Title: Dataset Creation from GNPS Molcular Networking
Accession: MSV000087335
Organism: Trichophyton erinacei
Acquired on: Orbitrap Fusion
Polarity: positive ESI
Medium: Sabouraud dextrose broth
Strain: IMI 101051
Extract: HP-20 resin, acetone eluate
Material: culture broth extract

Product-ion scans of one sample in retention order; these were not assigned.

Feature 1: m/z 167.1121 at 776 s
High (above 33% of base peak): 139.9721; 137.1330; 111.0700; 141.0560.

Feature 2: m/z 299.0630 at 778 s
High (above 33% of base peak): 225.9771; 253.0111; 253.9821. Mid (8-33%): 226.9551; 243.0551; 244.0311; 268.9771; 271.0901; 256.0981; 254.9820; 270.0131. Low (below 8%): 245.0121; 272.0381; 228.1501; 257.0361; 281.2661; 282.1181; 157.0190; 187.0561; 212.0161; 140.1210; 280.1080; 242.0210; 186.0951; 154.0231; 158.0940; 187.9400; 184.1751.

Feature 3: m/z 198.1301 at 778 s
High (above 33% of base peak): 168.9840; 152.1260; 143.0351; 171.0610; 179.9560; 140.9160; 138.0910; 172.0330; 191.9700. Mid (8-33%): 119.1390; 195.1640; 121.1270; 152.9830; 181.0931; 189.9680; 194.1140; 100.0080; 170.0120; 126.0110; 107.0580; 179.1560; 126.8650; 109.8911; 184.0020.

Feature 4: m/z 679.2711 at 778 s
High (above 33% of base peak): 662.2170; 565.2391; 663.2031. Mid (8-33%): 509.3050; 566.3561; 395.1351; 425.2120; 594.1390; 511.3151; 661.2790; 547.0580; 550.0550; 466.2811; 593.3070; 235.1570; 478.2210. Low (below 8%): 554.3430; 452.0720; 349.2070; 223.2660; 508.2701; 454.1620; 323.0240; 553.3380; 665.4750; 549.1031; 548.1820; 478.9960.

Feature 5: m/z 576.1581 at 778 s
High (above 33% of base peak): 548.1720. Mid (8-33%): 531.1810; 549.1170; 519.0690; 559.1260. Low (below 8%): 558.0180; 520.0840; 530.1940; 477.1421; 531.9230; 504.2770; 503.2310; 549.9600; 546.2400; 390.0660; 243.9880.

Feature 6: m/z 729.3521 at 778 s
High (above 33% of base peak): 711.2810; 712.2980. Mid (8-33%): 701.3561; 702.3680; 601.3080. Low (below 8%): 616.2330; 559.2920; 627.2870; 598.2290; 431.1920; 514.2300; 602.2380; 573.3671; 617.3091; 684.1700.

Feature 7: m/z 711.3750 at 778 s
High (above 33% of base peak): 693.3550; 553.2441; 683.3281; 434.1781; 694.3210; 581.1830. Mid (8-33%): 640.3051; 598.2371; 684.2850; 406.1650; 682.3260; 554.1711; 564.2460; 506.2310; 600.2361; 580.2531; 435.1431; 666.4490; 569.1791; 449.2310. Low (below 8%): 430.0630; 599.2341; 641.2891; 675.3251; 451.1570; 582.1570; 453.2431; 318.2191.

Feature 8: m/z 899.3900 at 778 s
High (above 33% of base peak): 881.3610; 880.3490; 882.3110; 855.2080; 871.3600; 863.2701; 870.2890; 851.0261; 711.1960. Mid (8-33%): 826.2700; 833.4100; 785.4660; 862.2731; 861.4750; 767.0840; 786.3230; 587.3331; 872.3860; 784.2450; 824.1951; 856.4620; 682.1710; 422.0921; 736.5541; 655.1431; 805.1421; 869.3301; 598.2250.

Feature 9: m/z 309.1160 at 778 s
High (above 33% of base peak): 281.1421. Mid (8-33%): 299.1161; 282.0291. Low (below 8%): 261.0530; 300.0650; 291.1440; 280.1561; 233.0811; 251.0690; 262.0311; 279.1201.

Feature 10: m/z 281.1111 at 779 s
High (above 33% of base peak): 251.0961; 225.0751. Mid (8-33%): 195.1051; 253.0930; 235.1150; 207.0901; 263.1300; 252.1051; 237.1780; 222.1551; 208.0861; 226.0191. Low (below 8%): 236.1141; 238.0921; 209.0450; 239.1481; 221.0771; 196.0820; 223.0540; 224.1291; 210.0941; 233.0610; 263.9930; 193.0621; 262.1561; 254.0461; 168.0960; 211.0671.

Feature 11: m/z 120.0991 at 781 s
High (above 33% of base peak): 93.0921; 103.0851. Low (below 8%): 104.0271; 94.1041; 78.9270.

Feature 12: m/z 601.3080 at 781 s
High (above 33% of base peak): 573.2850. Mid (8-33%): 574.2480; 488.2460; 583.2921; 431.2000. Low (below 8%): 556.2531; 489.2531; 584.3290; 318.1530; 572.5991; 403.2411; 460.1570; 499.2901; 386.1490; 557.2610; 487.3891; 454.2650; 574.9091; 432.2081.

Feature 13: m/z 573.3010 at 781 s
High (above 33% of base peak): 499.2050; 556.2971; 386.2040; 488.1931; 500.2271. Mid (8-33%): 460.2141; 557.2661; 387.2350; 489.2341; 461.1680; 471.1960; 335.1960; 528.2620; 318.1170; 188.0831. Low (below 8%): 409.2440; 472.3690; 358.2501; 239.1651; 470.3371; 555.3710; 431.2661; 453.2180; 443.1690; 444.3340; 454.3651; 273.1831; 374.9521.

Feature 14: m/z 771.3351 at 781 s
High (above 33% of base peak): 753.3221; 752.2200; 754.2090. Mid (8-33%): 583.2941; 734.1801; 657.2971; 726.2701; 582.1880; 673.1180; 625.2640; 722.3101; 706.3871; 658.3080; 735.2300; 671.4120; 714.4291; 761.4731; 732.2701; 705.2830; 640.4001; 724.3710; 738.8531; 713.2961; 654.1520; 707.3190; 572.3450; 623.4031. Low (below 8%): 609.1640.

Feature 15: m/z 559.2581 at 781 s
High (above 33% of base peak): 531.2551; 446.1951; 541.2750. Mid (8-33%): 532.2861; 514.2281; 431.2021; 542.2390; 318.0651; 488.2281; 412.1041; 457.1530; 447.2551; 432.2151; 418.2350; 344.1931. Low (below 8%): 188.0621; 489.2241; 458.1261; 515.2200; 530.1641; 389.1940; 355.1570; 487.4250; 403.2000; 419.1781; 375.1000; 332.9120; 413.1060.

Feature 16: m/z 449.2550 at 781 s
High (above 33% of base peak): 318.0630; 279.0930. Mid (8-33%): 273.0831; 170.9830; 319.0821; 336.1451; 431.1971; 280.0791. Low (below 8%): 403.1450; 432.1351; 205.0581; 274.1731; 172.0141.

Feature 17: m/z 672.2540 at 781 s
High (above 33% of base peak): 654.2820; 644.1891; 653.2430; 559.1350; 655.1470. Mid (8-33%): 636.3500; 637.2240; 629.1931; 627.2371; 647.8491; 544.2101; 643.2261; 542.3481; 599.1431; 394.2160; 575.3900; 602.3771; 645.0021; 431.2820; 597.0870; 560.0560; 601.2271; 570.3290; 628.1110; 541.1220; 360.0381; 626.2161; 576.2380.

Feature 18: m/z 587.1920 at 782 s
High (above 33% of base peak): 569.1640; 570.1581; 568.1770; 558.2341; 571.2581; 542.2161. Mid (8-33%): 559.1580; 473.1481; 498.2551; 515.9510; 543.2680; 540.2501; 560.0890; 551.3591; 541.3160; 490.1300; 522.0961; 556.1420; 485.1911; 475.2941; 503.0340; 402.0430; 321.2901; 458.1521; 544.0970; 444.0640; 417.0091; 387.1571.

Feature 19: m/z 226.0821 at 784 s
High (above 33% of base peak): 198.1021. Mid (8-33%): 216.0061; 199.1441.

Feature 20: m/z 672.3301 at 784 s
High (above 33% of base peak): 654.2980; 644.3441. Mid (8-33%): 655.3091; 559.2290; 601.2770; 645.3041; 502.3231; 488.2371; 431.2190; 627.2610. Low (below 8%): 457.2001; 560.2891; 318.1261; 602.2841; 514.2430; 403.1641; 531.2390; 541.2560; 525.2380; 355.3860; 460.2301; 386.0551; 573.3250; 628.2610; 474.2650; 503.4680; 389.1590.

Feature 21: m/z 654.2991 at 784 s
High (above 33% of base peak): 467.1901; 637.2791; 396.2010; 626.3101; 636.2590; 506.2561; 507.2801; 377.2101; 583.1541; 609.3940; 524.2391; 535.2930; 627.1871; 449.1490; 397.2251; 611.2361; 468.1721. Mid (8-33%): 541.2940; 470.2451; 542.3190; 450.2480; 496.3111; 421.2621; 336.1091; 365.2811; 453.4081; 625.2891; 508.2581.

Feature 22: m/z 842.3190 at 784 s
High (above 33% of base peak): 414.2560; 825.2061; 824.2200; 823.3030; 654.4041; 814.2720. Mid (8-33%): 805.9731; 655.2740; 776.1840; 757.2820; 806.8541; 727.2961; 339.0451; 766.5361; 767.2610; 813.2170; 558.4460; 796.0291; 413.4380; 672.2601; 762.3060; 745.5350; 569.2150; 432.2820; 797.3170; 751.4091; 712.1721; 787.0320.

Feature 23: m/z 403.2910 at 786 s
High (above 33% of base peak): 329.1811. Mid (8-33%): 301.2631; 386.2310; 318.1561; 330.1620. Low (below 8%): 302.2361; 387.1860; 239.1510; 273.1551; 261.1351; 256.1750; 284.1721; 385.2730.

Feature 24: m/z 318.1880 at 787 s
High (above 33% of base peak): 261.1931; 233.1301; 273.1251. Mid (8-33%): 120.1121; 262.0651. Low (below 8%): 273.9581; 234.1381; 171.1151.

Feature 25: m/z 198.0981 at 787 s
High (above 33% of base peak): 170.0451; 169.0620; 171.0921; 193.0981; 193.9231. Mid (8-33%): 181.1260; 189.8690; 131.9760; 152.0440; 177.7900; 125.9450; 126.9080; 179.9690. Low (below 8%): 179.1680.

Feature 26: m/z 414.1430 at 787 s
High (above 33% of base peak): 396.1800; 366.1151; 309.0941; 397.0751; 327.0591. Mid (8-33%): 395.1631; 367.0430; 223.1100; 251.1250; 386.1880; 310.1131; 385.1041; 368.1301; 328.0291; 348.0630. Low (below 8%): 279.0391; 323.1060; 369.1031; 269.2041; 195.2411; 378.1351; 325.0510; 387.2131; 281.0651; 291.0041; 370.2250; 283.2171; 252.0261.

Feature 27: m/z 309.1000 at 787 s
High (above 33% of base peak): 281.1110. Mid (8-33%): 299.0980; 282.0750. Low (below 8%): 261.0450; 280.2341; 300.0991; 291.0701; 233.0671; 261.9731.

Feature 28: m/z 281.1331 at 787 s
High (above 33% of base peak): 251.0771; 225.0630; 253.1230. Mid (8-33%): 195.1151; 235.1531; 252.0421; 263.0500; 237.1461; 213.0800; 207.0761; 222.1351; 208.0651; 238.1201. Low (below 8%): 197.1750; 168.0630; 223.1381; 236.0211; 254.0501; 226.0781; 182.0010; 263.9891; 196.0730; 162.1041; 224.0631; 262.0490; 221.0250; 212.1031; 234.1510.

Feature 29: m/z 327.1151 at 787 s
High (above 33% of base peak): 309.0741. Mid (8-33%): 310.0651. Low (below 8%): 281.0670; 291.0150.

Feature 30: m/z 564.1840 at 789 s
High (above 33% of base peak): 518.1880; 536.1641; 302.1201; 399.0840; 546.1451; 245.1321. Mid (8-33%): 519.1560; 417.0741; 320.0860; 547.0881; 284.1511; 400.0660; 537.0601; 303.0701; 235.0551. Low (below 8%): 274.0391; 371.0530; 545.1501; 535.4670; 501.2531; 246.0491; 517.1000; 255.9611; 537.8391; 500.1831; 301.0741; 418.1100; 321.1230.

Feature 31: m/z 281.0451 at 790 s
High (above 33% of base peak): 235.0861. Mid (8-33%): 263.1161; 166.0541; 120.1071. Low (below 8%): 236.0991.

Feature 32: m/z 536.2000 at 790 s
High (above 33% of base peak): 417.1381; 519.1691; 518.1650; 371.1451. Mid (8-33%): 235.1181; 520.1210; 418.0791; 491.0820. Low (below 8%): 389.0590; 302.1291; 345.0130; 372.0240; 422.1000; 235.9491; 492.0141; 292.1410; 245.0870; 473.0421; 520.9610; 390.1190; 490.2570; 508.8331; 501.3781; 363.2021; 447.4221; 418.6820; 528.1760.

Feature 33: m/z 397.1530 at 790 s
High (above 33% of base peak): 312.1861; 369.2131. Mid (8-33%): 366.0970; 284.1161; 378.2350; 309.0441; 368.1431; 379.1411; 352.1741; 291.0221; 350.0461; 348.0370; 351.1581; 281.0610; 380.1451; 310.0010. Low (below 8%): 353.1011; 367.1001; 324.2451; 348.9890; 322.1301; 333.0271; 223.0871; 370.0701; 251.0281; 263.0211; 327.0690; 283.0080.

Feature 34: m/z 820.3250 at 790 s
High (above 33% of base peak): 784.3320; 596.2751; 754.2891; 566.2751. Mid (8-33%): 785.3030; 597.2321; 567.2451; 632.3541; 755.2731; 568.2770; 614.2480; 483.1511. Low (below 8%): 488.2321; 766.2380; 724.2541; 802.3411; 648.2900; 801.2581; 676.3160; 705.3290; 783.4451; 453.2141; 578.1641; 538.2950; 569.2631; 767.3411; 786.1501; 460.2081.

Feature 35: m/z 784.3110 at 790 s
High (above 33% of base peak): 596.2700. Mid (8-33%): 597.2930; 568.2581; 483.2350; 484.2171; 766.2970; 569.2590. Low (below 8%): 767.2831; 578.2220; 426.1071; 465.1740; 550.2891; 579.1910; 595.6381; 709.2501; 313.0590.

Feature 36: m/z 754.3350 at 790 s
High (above 33% of base peak): 566.2541. Mid (8-33%): 538.2250; 453.2421; 567.2601; 454.2310. Low (below 8%): 539.2321; 565.4501; 568.1451.

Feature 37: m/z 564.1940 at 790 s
High (above 33% of base peak): 518.1661; 536.1801; 302.1171; 399.1121; 546.1291; 245.1101; 519.1741. Mid (8-33%): 417.0941; 320.1121; 537.1720; 547.1210; 274.0851; 400.1241; 303.1041; 284.0811; 235.1001. Low (below 8%): 535.5641; 371.2270; 246.0591; 418.1481; 203.1371; 500.1861; 256.0811; 301.1451; 520.2540; 285.1591; 528.1771.

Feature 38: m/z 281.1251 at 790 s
High (above 33% of base peak): 235.0911. Mid (8-33%): 263.1141; 236.0381; 166.0291; 120.1441. Low (below 8%): 166.9981; 263.9921.

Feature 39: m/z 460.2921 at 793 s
High (above 33% of base peak): 443.2681; 386.2071; 444.2231; 375.1541. Mid (8-33%): 387.2231; 273.1650; 442.2831; 415.2691; 347.2581; 245.1231. Low (below 8%): 376.1441; 274.1141; 188.1511; 296.1981; 211.1891; 239.1740; 341.2440; 416.2801; 358.3241; 348.2190; 246.0471.

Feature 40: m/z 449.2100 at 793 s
High (above 33% of base peak): 318.1350; 279.1221. Mid (8-33%): 170.9921; 319.0820; 403.1761; 431.1941; 280.1311; 336.1311. Low (below 8%): 290.1390; 404.2071; 432.2180; 143.0570; 346.1131; 205.1210; 233.1531; 337.1801.

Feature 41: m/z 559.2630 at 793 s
High (above 33% of base peak): 531.2621; 541.2321. Mid (8-33%): 532.2131; 446.1741; 514.2010; 542.2451; 431.2280. Low (below 8%): 335.1830; 515.2311; 318.1260; 447.1130; 457.1320; 403.2401; 488.1931; 188.0811; 412.2240; 432.1330; 344.1451; 389.1541; 361.1620; 486.2220; 474.1981; 513.2581.

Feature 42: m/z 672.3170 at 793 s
High (above 33% of base peak): 654.3051; 644.2991. Mid (8-33%): 655.2740; 645.2950; 559.2631; 544.2811; 431.2711; 525.1890; 627.2310; 394.1060; 541.2320; 635.9590. Low (below 8%): 601.2870; 560.4111; 395.0721; 628.2881; 514.2880; 531.2040; 542.2220; 600.1780; 597.1741; 653.1600; 543.2411; 587.2661; 637.1451; 626.2740; 656.1620; 446.1320.

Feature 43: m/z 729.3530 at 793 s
High (above 33% of base peak): 711.3411; 701.3621; 712.3300. Mid (8-33%): 702.3541; 616.2900; 601.2800. Low (below 8%): 514.2510; 627.3401; 559.2031; 684.3970; 431.1770; 598.3181; 658.2781; 617.1981; 602.3101; 488.1901; 412.3470; 505.2120; 443.2301; 318.0171; 573.3890.

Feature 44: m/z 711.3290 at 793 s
High (above 33% of base peak): 693.3030; 683.3760; 434.2071; 553.2651; 694.2870; 598.2510; 684.3541. Mid (8-33%): 640.2360; 581.1940; 682.3911; 453.2061; 506.1871; 600.2551; 675.3781; 554.2761; 569.2311; 564.2350; 641.4391; 676.3181; 449.1880; 666.2620; 541.2211; 599.3340; 510.2331; 431.1660; 406.1770; 420.9661; 507.1380.

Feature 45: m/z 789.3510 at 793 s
High (above 33% of base peak): 601.3080; 573.2590. Mid (8-33%): 602.3080; 574.3340. Low (below 8%): 488.3040; 556.1800; 318.0950; 583.2740; 403.2401; 460.2310; 771.1850; 431.2170; 714.2560; 584.2690; 603.1050.

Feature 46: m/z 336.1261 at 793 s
High (above 33% of base peak): 171.0801; 143.0371. Mid (8-33%): 223.1151; 318.1381. Low (below 8%): 189.0591; 166.1041; 120.1311; 171.9991; 248.0281.

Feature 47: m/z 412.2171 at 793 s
High (above 33% of base peak): 384.2281. Mid (8-33%): 299.1760; 394.1761; 367.1311; 385.1230. Low (below 8%): 300.0150.

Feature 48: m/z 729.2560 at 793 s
High (above 33% of base peak): 711.1951; 710.3370; 564.2970; 712.2530. Mid (8-33%): 701.3220; 700.2460; 702.3470; 582.1501; 692.2560; 653.8151; 597.3021; 693.3370; 633.2300; 630.1680; 617.2141; 685.8470; 573.3740; 541.0820; 359.2031; 542.2350; 565.0350; 514.4850; 419.0630; 511.2510. Low (below 8%): 543.4150; 654.9570; 331.0070; 568.1360.

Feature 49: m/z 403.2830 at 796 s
High (above 33% of base peak): 329.1880; 301.2111. Mid (8-33%): 386.2491; 318.1461; 330.1781. Low (below 8%): 387.1690; 302.1850; 239.1360; 256.1850; 273.1441; 284.1481.

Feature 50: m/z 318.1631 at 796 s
High (above 33% of base peak): 261.1971; 233.1801; 273.1771. Mid (8-33%): 120.1191; 262.0941. Low (below 8%): 171.0771; 234.1731; 274.1341.

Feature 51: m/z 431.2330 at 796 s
High (above 33% of base peak): 318.1371; 403.1951. Mid (8-33%): 319.1181. Low (below 8%): 404.1490; 227.2081; 279.1651; 205.0920; 273.1750; 413.1091.
